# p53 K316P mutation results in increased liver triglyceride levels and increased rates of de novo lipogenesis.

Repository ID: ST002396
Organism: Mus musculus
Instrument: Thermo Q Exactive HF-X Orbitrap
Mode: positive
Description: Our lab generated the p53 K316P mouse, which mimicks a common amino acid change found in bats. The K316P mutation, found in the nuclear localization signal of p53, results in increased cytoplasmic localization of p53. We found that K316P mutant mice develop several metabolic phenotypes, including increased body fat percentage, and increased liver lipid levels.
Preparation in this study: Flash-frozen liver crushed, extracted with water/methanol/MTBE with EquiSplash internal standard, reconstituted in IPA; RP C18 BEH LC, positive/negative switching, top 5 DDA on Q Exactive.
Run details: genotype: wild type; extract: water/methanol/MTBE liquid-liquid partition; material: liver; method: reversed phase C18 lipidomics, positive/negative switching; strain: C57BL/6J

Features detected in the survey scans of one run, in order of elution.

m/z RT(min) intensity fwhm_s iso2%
376.2593 1.49 2.9e6 14 -
276.2322 1.49 1.7e6 19 -
502.3160 1.49 1.3e6 14 -
459.2487 1.49 1.2e6 15 -
311.2401 1.49 7.6e5 17 -
537.3875 1.49 7.4e5 24 -
274.2165 1.49 4.8e5 18 -
479.3847 1.49 3.8e5 23 -
291.2429 1.52 2.6e6 9 -
319.2744 1.52 1.3e6 9 -
474.2848 1.52 9.9e5 12 -
322.2353 1.52 8.1e5 16 -
318.2615 1.52 4.8e5 19 -
509.3955 1.52 4.1e5 24 -
495.3797 1.52 3.8e5 23 -
415.2114 1.53 2.6e7 15 4
437.1934 1.53 1.1e7 16 4
293.2110 1.53 2.8e6 22 -
312.2531 1.53 2.1e6 24 -
432.2380 1.53 1.9e6 15 -
508.3805 1.53 1.6e6 22 -
491.3456 1.53 1.5e6 26 -
289.2273 1.53 1.3e6 12 -
506.3648 1.53 1.1e6 29 -
514.3163 1.53 9.9e5 15 -
308.1985 1.53 7.4e5 19 -
281.1383 1.53 6.7e5 15 -
497.3948 1.53 5.0e5 31 -
314.2089 1.53 4.4e5 18 -
516.3321 1.56 1.6e6 14 -
247.2056 1.56 1.0e6 25 -
483.3794 1.56 1.0e6 29 -
324.2514 1.56 6.1e5 18 -
311.2578 1.56 4.1e5 19 -
306.1828 1.58 1.4e6 16 -
217.1950 1.58 9.0e5 26 -
475.2885 1.58 4.2e5 11 -
292.2252 1.60 6.9e6 21 -
505.3611 1.60 3.2e6 30 -
494.3644 1.60 6.0e5 23 -
382.2947 1.60 5.5e5 16 -
563.4034 1.60 4.0e5 30 -
251.2004 1.62 4.2e6 16 -
354.2405 1.62 1.9e6 18 -
259.2056 1.62 1.3e6 37 -
549.3876 1.62 9.9e5 25 -
440.3369 1.62 4.6e5 41 -
338.2664 1.64 2.6e7 18 -
290.2089 1.64 1.2e7 16 -
268.2270 1.64 8.1e6 16 -
252.2321 1.64 3.5e6 18 -
387.1930 1.64 2.7e6 16 -
316.2844 1.64 1.3e6 18 -
235.2056 1.64 1.1e6 21 -
314.2686 1.66 1.7e6 22 -
223.2056 1.66 1.2e6 15 -
320.2770 1.66 1.1e6 21 -
517.3612 1.66 9.8e5 52 -
477.3665 1.66 5.6e5 24 -
512.4155 1.66 5.5e5 44 -
435.3579 1.66 4.6e5 30 -
331.1304 1.69 1.1e6 15 -
409.1745 1.69 6.1e5 16 -
344.2793 1.69 4.7e5 15 -
269.2305 1.70 1.3e6 18 -
281.2474 1.70 1.2e6 18 -
519.3772 1.70 1.1e6 32 -
254.2479 1.70 1.0e6 24 -
329.2198 1.70 9.7e5 16 -
453.3687 1.70 7.8e5 21 -
491.3826 1.70 7.6e5 25 -
274.2352 1.70 6.1e5 15 -
340.2729 1.70 5.1e5 18 -
355.2439 1.70 4.5e5 18 -
646.4777 1.70 4.4e5 25 -
278.2478 1.73 7.0e6 22 -
298.2738 1.73 5.5e6 19 -
306.2402 1.73 1.5e6 18 -
322.2926 1.73 1.5e6 16 -
233.1899 1.73 1.1e6 18 -
454.3526 1.73 1.1e6 25 -
521.3929 1.73 1.1e6 28 -
253.2524 1.73 9.6e5 20 19
533.3928 1.73 7.7e5 30 -
205.1951 1.73 6.4e5 19 -
494.3453 1.73 6.3e5 26 -
535.4084 1.73 6.2e5 26 -
299.2580 1.73 5.9e5 20 -
414.3730 1.73 4.4e5 18 -
342.2637 1.73 4.4e5 19 -
644.4946 1.73 4.3e5 47 -
362.2665 1.73 4.1e5 33 -
507.3772 1.75 4.6e6 24 -
449.3733 1.75 1.0e6 36 -
485.3950 1.75 9.2e5 25 -
433.3786 1.75 5.5e5 34 -
305.2586 1.75 4.7e5 18 -
399.1929 1.75 4.5e5 15 -
467.3845 1.77 1.8e6 24 -
221.1172 1.77 4.0e5 20 -
